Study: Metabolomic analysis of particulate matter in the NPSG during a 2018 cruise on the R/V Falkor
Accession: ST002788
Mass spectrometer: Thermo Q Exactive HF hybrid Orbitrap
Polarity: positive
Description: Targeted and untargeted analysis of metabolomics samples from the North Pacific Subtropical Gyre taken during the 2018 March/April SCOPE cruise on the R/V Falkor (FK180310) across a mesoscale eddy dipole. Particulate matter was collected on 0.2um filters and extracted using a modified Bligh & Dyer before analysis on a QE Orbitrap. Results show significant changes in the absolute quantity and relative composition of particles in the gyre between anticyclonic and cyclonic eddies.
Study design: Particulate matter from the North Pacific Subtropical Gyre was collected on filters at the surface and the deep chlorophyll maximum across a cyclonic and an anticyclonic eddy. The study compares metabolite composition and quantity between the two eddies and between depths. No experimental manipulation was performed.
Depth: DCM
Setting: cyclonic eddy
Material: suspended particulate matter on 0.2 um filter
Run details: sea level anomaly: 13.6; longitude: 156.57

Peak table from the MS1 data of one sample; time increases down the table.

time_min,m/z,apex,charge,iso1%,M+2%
5.88,115.123,7.2e4,-,-,-
5.88,427.231,7.1e4,-,-,-
5.90,215.128,2.3e5,-,-,-
5.90,125.082,2.3e5,-,-,-
5.90,151.112,2.1e5,-,-,-
5.90,230.139,2.1e5,-,-,-
5.90,210.160,1.5e5,-,-,-
5.90,241.154,1.5e5,-,-,-
5.90,164.057,1.4e5,-,-,-
5.90,141.031,1.2e5,-,-,-
5.90,264.181,1.0e5,-,-,-
5.90,211.097,9.9e4,-,-,-
5.90,183.113,9.0e4,-,-,-
5.90,275.149,8.9e4,-,-,-
5.90,354.051,8.1e4,-,-,-
5.90,102.128,7.6e4,-,-,-
5.90,478.301,7.6e4,-,-,-
5.90,265.143,7.5e4,-,-,-
5.90,167.143,7.3e4,-,-,-
5.90,292.212,7.2e4,-,-,-
5.90,84.045,6.8e4,-,-,-
5.90,240.142,6.1e4,-,-,-
5.91,248.149,3.2e5,-,-,-
5.91,125.060,3.1e5,-,-,-
5.91,243.159,8.3e4,-,-,-
5.91,258.170,8.1e4,-,-,-
5.91,143.070,7.9e4,-,-,-
5.91,107.072,7.4e4,-,-,-
5.91,358.222,7.2e4,-,-,-
5.93,136.051,2.8e5,-,-,-
5.93,195.138,2.7e5,-,-,-
5.93,243.123,2.1e5,-,-,-
5.93,147.117,1.2e5,-,-,-
5.93,289.165,9.2e4,-,-,-
5.93,237.112,7.6e4,-,-,-
5.93,150.058,7.4e4,-,-,-
5.93,274.129,5.9e4,-,-,-
5.95,129.091,1.4e5,-,-,-
5.95,285.030,1.2e5,-,-,-
5.95,259.154,5.5e4,-,-,-
5.96,262.165,3.4e5,-,-,-
5.96,352.197,1.9e5,-,-,-
5.96,95.050,1.3e5,-,-,-
5.96,292.139,1.1e5,-,-,-
5.96,216.123,8.5e4,-,-,-
5.96,260.186,7.7e4,-,-,-
5.96,130.050,7.6e4,-,-,-
5.96,184.097,6.9e4,-,-,-
5.96,343.211,6.6e4,-,-,-
5.98,127.075,2.6e5,-,-,-
5.98,234.134,2.3e5,-,-,-
5.98,181.086,1.8e5,-,-,-
5.98,225.207,1.3e5,-,-,-
5.98,310.186,1.1e5,-,-,-
5.98,222.134,1.0e5,-,-,-
5.98,184.105,8.1e4,-,-,-
5.98,185.154,7.9e4,-,-,-
5.98,110.097,6.0e4,-,-,-
5.98,127.112,5.8e4,-,-,-
5.98,397.183,5.4e4,-,-,-
5.99,261.133,9.8e4,-,-,-
5.99,167.118,7.9e4,-,-,-
5.99,142.123,7.2e4,-,-,-
5.99,339.142,6.7e4,-,-,-
5.99,232.118,6.6e4,-,-,-
6.01,152.082,8.3e4,-,-,-
6.01,167.154,7.5e4,-,-,-
6.01,222.149,6.0e4,-,-,-
6.02,373.093,1.5e5,-,-,-
6.02,268.154,8.5e4,-,-,-
6.02,420.223,7.1e4,-,-,-
6.04,197.154,1.0e5,-,-,-
6.04,434.275,1.0e5,-,-,-
6.04,93.138,8.2e4,-,-,-
6.04,108.081,8.1e4,-,-,-
6.04,244.191,7.9e4,-,-,-
6.04,313.143,6.8e4,-,-,-
6.04,126.091,6.4e4,-,-,-
6.04,173.117,6.1e4,-,-,-
6.04,288.144,5.3e4,-,-,-
6.05,251.164,8.2e4,-,-,-
6.05,354.212,7.2e4,-,-,-
6.05,265.143,6.3e4,-,-,-
6.07,197.117,2.5e5,-,-,-
6.07,139.143,2.4e5,-,-,-
6.07,140.079,6.2e4,-,-,-
6.08,153.102,8.0e4,-,-,-
6.08,319.195,7.5e4,-,-,-
6.08,225.021,6.1e4,-,-,-
6.08,142.086,5.8e4,-,-,-
6.10,165.051,5.8e4,-,-,-
6.11,205.097,7.0e4,-,-,-
6.11,494.296,6.6e4,-,-,-
6.13,149.133,8.9e4,-,-,-
6.13,259.118,7.6e4,-,-,-
6.14,161.100,1.1e5,-,-,-
6.14,73.532,8.0e4,-,-,-
6.14,157.170,7.1e4,-,-,-
6.14,240.142,5.1e4,-,-,-
6.17,278.211,6.0e4,-,-,-
6.17,164.107,5.5e4,-,-,-
6.19,191.089,7.2e4,-,-,-
6.19,75.100,5.2e4,-,-,-
6.20,188.071,7.4e4,-,-,-
6.20,113.071,6.1e4,-,-,-
6.20,355.174,6.1e4,-,-,-
6.23,98.069,9.6e4,-,-,-
6.23,281.138,5.9e4,-,-,-
6.26,128.071,1.0e5,-,-,-
6.26,159.117,8.0e4,-,-,-
6.26,147.092,7.0e4,-,-,-
6.26,232.118,6.3e4,-,-,-
6.26,203.092,6.2e4,-,-,-
6.26,199.064,5.7e4,-,-,-
6.26,464.286,5.3e4,-,-,-
6.26,476.285,5.0e4,-,-,-
6.26,292.212,4.9e4,-,-,-
6.28,303.155,2.8e5,-,-,-
6.28,284.149,6.5e4,-,-,-
6.28,256.155,5.6e4,-,-,-
6.28,173.117,5.6e4,-,-,-
6.28,84.012,5.4e4,-,-,-
6.28,362.181,5.0e4,-,-,-
6.28,391.284,4.9e4,-,-,-
6.30,96.089,5.5e4,-,-,-
6.31,107.050,5.8e4,-,-,-
6.34,176.128,1.8e5,-,-,-
6.34,203.102,7.2e4,-,-,-
6.34,259.154,6.5e4,-,-,-
6.34,336.326,6.4e4,-,-,-
6.34,103.051,6.4e4,-,-,-
6.34,124.038,5.5e4,-,-,-
6.34,363.221,5.4e4,-,-,-
6.36,225.079,1.5e5,-,-,-
6.36,331.175,6.0e4,-,-,-
6.36,127.112,5.4e4,-,-,-
6.37,221.117,7.1e4,-,-,-
6.37,420.223,6.3e4,-,-,-
6.37,354.051,5.7e4,-,-,-
6.37,82.538,5.6e4,-,-,-
6.37,392.264,5.5e4,-,-,-
6.37,149.082,5.4e4,-,-,-
6.37,313.000,5.3e4,-,-,-
6.39,173.081,6.3e4,-,-,-
6.39,402.248,5.5e4,-,-,-
6.40,313.045,4.8e4,-,-,-
6.42,218.102,6.3e4,-,-,-
6.42,201.025,5.4e4,-,-,-
6.45,112.051,2.3e5,-,-,-
6.45,139.086,6.5e4,-,-,-
6.45,338.181,5.3e4,-,-,-
6.45,115.123,5.3e4,-,-,-
6.45,97.040,4.9e4,-,-,-
6.46,244.093,7.0e4,-,-,-
6.46,220.118,6.6e4,-,-,-
6.46,84.045,4.9e4,-,-,-
6.49,73.077,1.3e5,-,-,-
6.49,89.071,9.3e4,-,-,-
6.49,123.007,7.2e4,-,-,-
6.49,113.071,5.6e4,-,-,-
6.51,133.101,1.1e5,-,-,-
6.51,135.102,6.3e4,-,-,-
6.52,144.085,7.7e4,-,-,-
6.52,117.103,6.2e4,-,-,-
6.52,119.069,5.5e4,-,-,-
6.52,173.081,5.2e4,-,-,-
6.54,259.154,5.9e4,-,-,-
6.57,165.063,7.5e4,-,-,-
6.60,142.086,5.6e4,-,-,-
6.61,88.040,6.7e4,-,-,-
6.63,209.084,2.0e5,-,-,-
6.63,432.259,7.0e4,-,-,-
6.64,154.050,6.6e4,-,-,-
6.64,147.080,6.6e4,-,-,-
6.64,167.143,6.1e4,-,-,-
6.66,127.050,2.0e5,-,-,-
6.66,176.092,1.9e5,-,-,-
6.66,258.134,1.3e5,-,-,-
6.66,153.127,7.6e4,-,-,-
6.66,381.231,7.4e4,-,-,-
6.66,184.097,7.1e4,-,-,-
6.66,434.275,7.0e4,-,-,-
6.66,358.222,6.0e4,-,-,-
6.66,167.118,5.5e4,-,-,-
6.67,256.079,2.9e5,-,-,-
6.67,110.035,1.5e5,-,-,-
6.67,170.089,1.1e5,-,-,-
6.67,169.069,8.1e4,-,-,-
6.67,124.038,6.5e4,-,-,-
6.69,328.086,1.8e5,-,-,-
6.69,126.066,1.8e5,-,-,-
6.69,303.106,1.1e5,-,-,-
6.69,216.107,1.0e5,-,-,-
6.69,214.107,7.7e4,-,-,-
6.69,255.045,7.0e4,-,-,-
6.69,253.105,6.6e4,-,-,-
6.69,244.118,6.6e4,-,-,-
6.69,196.021,6.2e4,-,-,-
6.70,156.051,7.5e4,-,-,-
6.70,141.054,7.2e4,-,-,-
